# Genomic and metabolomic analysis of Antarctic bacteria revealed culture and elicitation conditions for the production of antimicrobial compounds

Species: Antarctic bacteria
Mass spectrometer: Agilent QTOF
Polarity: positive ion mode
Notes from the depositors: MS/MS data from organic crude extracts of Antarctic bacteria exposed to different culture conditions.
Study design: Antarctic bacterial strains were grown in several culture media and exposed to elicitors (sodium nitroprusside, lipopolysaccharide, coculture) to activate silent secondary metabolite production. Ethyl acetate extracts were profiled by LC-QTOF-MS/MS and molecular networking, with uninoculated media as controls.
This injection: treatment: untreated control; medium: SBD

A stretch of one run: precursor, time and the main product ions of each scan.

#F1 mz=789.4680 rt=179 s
699.0228 111
716.5020 87
760.4490 22
785.9031 71
786.0023 81
789.4717 999

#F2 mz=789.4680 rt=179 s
108.8932 69
262.1909 96
295.1554 166
311.2950 78
389.2382 68
461.2700 66
642.4103 98
775.4953 77
781.5507 85
789.4749 999

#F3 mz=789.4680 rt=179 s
59.0495 89
171.1109 178
203.0887 187
250.1909 122
413.2977 162
418.2591 92
534.3065 131
729.4537 92
745.5106 149
789.4613 999

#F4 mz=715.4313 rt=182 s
671.4554 6
712.0971 6
715.4404 999

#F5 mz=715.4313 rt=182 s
168.1956 5
614.4998 9
639.4122 5
671.4551 18
715.4419 999

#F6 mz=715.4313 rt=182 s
319.7719 19
469.3044 18
470.2826 10
503.2905 9
523.4709 9
583.3577 16
671.4380 31
672.4599 18
683.4157 8
715.4393 999

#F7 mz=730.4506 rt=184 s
162.0862 24
257.9420 42
303.1200 35
357.9728 11
359.2562 27
450.3077 72
475.5343 37
725.9625 12
730.4590 999

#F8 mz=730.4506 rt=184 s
176.9924 42
625.1663 18
730.4555 999

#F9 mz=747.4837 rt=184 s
137.9853 95
665.5270 258
717.4653 130
747.4915 999

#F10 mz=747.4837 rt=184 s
280.1580 283
437.3393 314
508.2588 999
613.4423 377
742.8887 168

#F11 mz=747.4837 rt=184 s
73.0290 457
139.1089 235
194.0054 469
312.2971 999
317.2104 181
438.2848 887
685.4184 251

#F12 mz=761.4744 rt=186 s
761.4837 999

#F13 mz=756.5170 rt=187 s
125.0931 102
207.1319 172
331.2234 69
461.3215 68
480.3325 90
653.4279 83
671.4634 99
689.4673 288
690.4608 164
756.5247 999

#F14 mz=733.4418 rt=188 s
387.7596 6
685.7341 6
689.4601 5
729.5099 7
730.2872 9
730.8455 6
733.4509 999

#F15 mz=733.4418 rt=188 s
487.2994 6
687.4449 9
728.8657 5
733.4525 999

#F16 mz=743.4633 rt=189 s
251.1302 22
425.0705 11
451.2837 70
490.3209 41
511.3286 28
658.4388 39
659.4315 49
663.4426 27
676.8429 20
743.4671 999

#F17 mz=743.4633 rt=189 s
59.0479 68
110.1067 37
443.3296 33
448.2770 25
462.3246 53
475.1177 37
676.4522 29
677.4361 25
708.4658 45
743.4718 999

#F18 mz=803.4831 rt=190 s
588.4471 7
803.4923 999

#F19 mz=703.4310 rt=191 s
223.0557 90
267.1654 41
373.6655 32
374.4351 27
430.9152 61
432.0766 39
657.4361 44
681.5738 42
686.4137 71
703.4371 999

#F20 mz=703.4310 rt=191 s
228.7825 104
349.2410 100
433.0809 122
435.2366 163
465.3024 116
663.4270 107
672.4805 103
685.4079 103
687.4450 104
703.4362 999

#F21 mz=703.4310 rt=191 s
147.0654 164
265.1743 159
267.9915 165
317.1676 148
343.0135 126
431.0742 179
436.2286 195
660.4718 127
685.4266 221
703.4396 999

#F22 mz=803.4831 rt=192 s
803.4948 999
803.9796 5

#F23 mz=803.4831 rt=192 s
799.5831 5
803.4929 999

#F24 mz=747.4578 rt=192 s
747.4673 999

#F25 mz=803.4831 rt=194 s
803.4954 999
803.7073 6

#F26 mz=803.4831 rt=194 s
251.1216 5
803.4948 999

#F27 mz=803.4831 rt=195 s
803.4016 8
803.4949 999
803.8229 6

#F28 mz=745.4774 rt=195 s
262.1754 9
566.6036 26
632.1373 8
653.2958 12
731.4697 10
741.1174 8
743.1340 8
745.4874 999

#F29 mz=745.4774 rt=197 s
109.9424 12
177.9025 20
263.0020 10
433.7191 21
518.3332 9
590.4293 13
692.4853 10
703.8788 9
742.7943 12
745.4849 999

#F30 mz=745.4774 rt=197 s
223.8142 27
478.9189 19
491.2610 25
492.2821 25
701.4590 12
701.5602 21
729.4390 13
729.4913 10
730.4631 49
745.4828 999

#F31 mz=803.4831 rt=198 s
566.2714 16
796.9049 15
803.4894 999

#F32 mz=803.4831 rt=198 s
102.9742 18
251.1241 27
399.2059 36
509.2909 50
742.5580 22
799.6118 15
803.4908 999

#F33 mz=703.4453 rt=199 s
387.4361 6
703.4550 999

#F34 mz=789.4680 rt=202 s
789.4783 999

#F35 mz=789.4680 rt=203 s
789.4779 999
789.7366 9

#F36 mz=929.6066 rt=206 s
929.6215 999

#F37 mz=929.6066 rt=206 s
767.5637 999

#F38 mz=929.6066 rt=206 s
119.0826 5
265.1345 6
323.1404 8
671.5106 6
767.5568 40
768.5651 12
769.5599 5
929.6197 999

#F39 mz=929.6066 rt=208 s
767.5827 13
803.9382 10
929.6171 999

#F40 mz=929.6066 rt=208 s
767.5561 9
927.7029 6
929.6162 999

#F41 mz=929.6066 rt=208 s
191.1023 12
251.1138 9
767.5669 40
769.5805 5
774.6228 17
924.8610 5
925.8813 8
927.0284 9
929.6147 999

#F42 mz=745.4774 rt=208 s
57.0711 16
104.8791 9
140.0680 24
149.0564 15
585.4316 24
713.4572 281
714.4647 183
715.2488 11
715.4496 18
745.4846 999

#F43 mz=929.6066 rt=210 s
87.0479 10
258.1881 7
356.3535 7
910.6312 15
925.2936 7
929.6152 999

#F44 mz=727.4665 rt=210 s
87.0447 124
157.1252 55
283.2563 89
360.2541 54
450.4661 79
478.4940 50
531.3488 103
661.4617 73
693.4877 60
727.4732 999

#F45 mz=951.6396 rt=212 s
256.0303 15
387.2831 25
401.2953 15
499.4499 15
625.0417 16
635.4180 18
694.4083 14
695.4028 92
933.2554 18
951.6472 999

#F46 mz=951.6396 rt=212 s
87.0438 32
493.3318 33
639.3313 19
695.4078 169
696.4095 87
697.4261 35
701.4706 19
713.4425 20
947.3696 23
951.6494 999

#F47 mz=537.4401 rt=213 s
226.9426 20
265.9641 31
281.2906 22
282.0571 8
299.2976 22
301.2913 7
309.2322 6
537.4470 999

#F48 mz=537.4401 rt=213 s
225.0577 14
265.9631 19
266.2503 11
281.2923 7
282.2873 15
299.3047 47
300.3083 26
327.1907 16
462.3474 13
537.4481 999

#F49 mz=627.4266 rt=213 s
109.0997 501
147.0885 407
262.1698 436
327.2451 777
341.2995 713
351.2016 999
493.3744 626
494.3778 486
524.4920 631
596.5267 380

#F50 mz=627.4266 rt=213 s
194.1194 22
307.2649 40
308.2650 27
323.2922 14
343.1684 16
402.1761 21
493.3612 26
493.3883 15
586.4509 19
627.4322 999

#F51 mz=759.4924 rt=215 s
234.7691 6
371.1046 17
755.3710 6
759.5008 999

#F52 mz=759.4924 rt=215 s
281.0579 13
299.0817 11
355.0555 19
356.0726 9
429.1055 13
504.0891 13
677.4000 9
694.1155 9
708.4448 12
759.5002 999

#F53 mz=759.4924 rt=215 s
73.0439 44
99.0791 20
149.0474 24
223.0676 33
251.1239 17
281.0574 29
282.0497 31
299.0562 14
342.0082 15
759.5002 999

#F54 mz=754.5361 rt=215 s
369.1207 37
391.2737 57
393.2946 56
445.3325 43
616.5818 49
673.4694 191
674.4979 55
675.4763 86
705.3946 37
754.5453 999

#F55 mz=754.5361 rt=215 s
59.0466 404
149.0941 276
281.0493 347
445.3247 283
476.4746 259
655.4500 404
673.4647 999
674.4788 567
675.4641 325
754.5458 518

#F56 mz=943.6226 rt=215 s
943.6342 999
944.0028 8

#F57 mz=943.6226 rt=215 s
781.5717 8
943.6335 999

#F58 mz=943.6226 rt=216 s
781.5743 17
782.5765 7
943.6334 999

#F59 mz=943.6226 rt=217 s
930.0552 6
938.6888 5
943.6362 999

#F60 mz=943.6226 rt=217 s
164.1086 7
659.4681 7
693.5549 5
781.5928 8
782.6090 6
798.4866 8
943.6331 999

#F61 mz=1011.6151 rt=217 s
155.0849 101
618.3258 89
727.3801 100
943.6317 999
944.6290 636
945.6271 246
946.0876 102
946.6615 77
965.6149 531
966.6115 203

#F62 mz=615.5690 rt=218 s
129.9853 12
295.2559 20
304.1930 7
309.2769 25
356.3719 7
362.2448 16
404.3451 8
595.5982 9
615.5781 999

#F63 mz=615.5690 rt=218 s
83.0847 42
123.1155 58
163.1452 40
179.1048 25
295.2654 27
341.1845 23
571.4771 36
573.3473 47
598.4896 34
615.5771 999

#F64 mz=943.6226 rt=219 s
623.3220 6
684.8904 6
781.6066 6
937.6823 5
939.3029 7
943.6332 999

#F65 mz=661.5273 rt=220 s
182.0614 77
183.0527 40
292.2149 47
411.3317 149
437.2111 40
596.3782 57
607.3998 241
608.3918 38
652.9335 40
661.5349 999

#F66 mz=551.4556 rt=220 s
327.1927 291
420.0453 52
534.8635 48
551.4626 999

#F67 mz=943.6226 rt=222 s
937.9350 15
938.0942 5
939.3655 8
943.6304 999

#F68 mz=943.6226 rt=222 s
437.2887 10
760.5873 8
781.5471 6
782.5833 20
938.1653 5
938.5291 7
943.6343 999

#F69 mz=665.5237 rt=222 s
73.0486 36
97.0992 28
283.2572 24
297.2757 63
298.2868 32
311.2954 30
423.2997 20
440.2037 51
496.2770 36
665.5314 999

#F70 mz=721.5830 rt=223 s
59.0629 7
187.9031 6
233.0826 6
397.2675 21
481.9247 16
556.8416 11
717.6688 9
721.5876 999

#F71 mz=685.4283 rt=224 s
685.4380 999

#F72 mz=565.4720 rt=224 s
231.1684 133
565.4784 999

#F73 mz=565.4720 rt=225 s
255.2510 26
295.2076 54
353.1656 67
505.4107 48
508.8828 54
565.4744 999

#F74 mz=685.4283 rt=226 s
685.4346 999

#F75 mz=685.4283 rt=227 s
685.4387 999

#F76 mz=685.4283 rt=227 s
643.4271 12
685.4359 999

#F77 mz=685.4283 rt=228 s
685.4391 999
685.5380 76
685.7596 6

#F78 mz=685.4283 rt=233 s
443.1019 11
685.4362 999

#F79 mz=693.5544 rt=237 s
59.0480 74
149.0396 55
193.1532 61
229.1939 67
269.8645 44
311.2914 72
326.7717 53
651.3998 56
676.8246 177
693.5646 999

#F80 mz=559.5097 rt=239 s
516.9323 6
559.5166 999

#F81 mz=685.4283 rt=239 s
681.9253 14
685.4333 999

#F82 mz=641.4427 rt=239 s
57.0696 512
140.0632 999
595.1165 141
615.1730 194

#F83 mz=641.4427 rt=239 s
295.0823 142
371.8230 193
576.7640 259
641.4464 999

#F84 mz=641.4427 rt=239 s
90.9779 999
169.9802 406
174.9972 328
226.9425 329
229.1293 171
402.1618 80
509.3971 330
626.5889 156

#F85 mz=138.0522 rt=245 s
55.9347 39
72.9376 78
81.9371 999
82.9381 49
83.9352 45
96.0789 80
97.9667 27
109.9433 69
112.8772 34
138.0547 684

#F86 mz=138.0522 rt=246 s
55.9340 442
56.9420 70
72.9366 235
78.0339 119
81.9373 999
92.0487 423
94.0644 143
96.0791 106
109.9424 72
138.0549 314
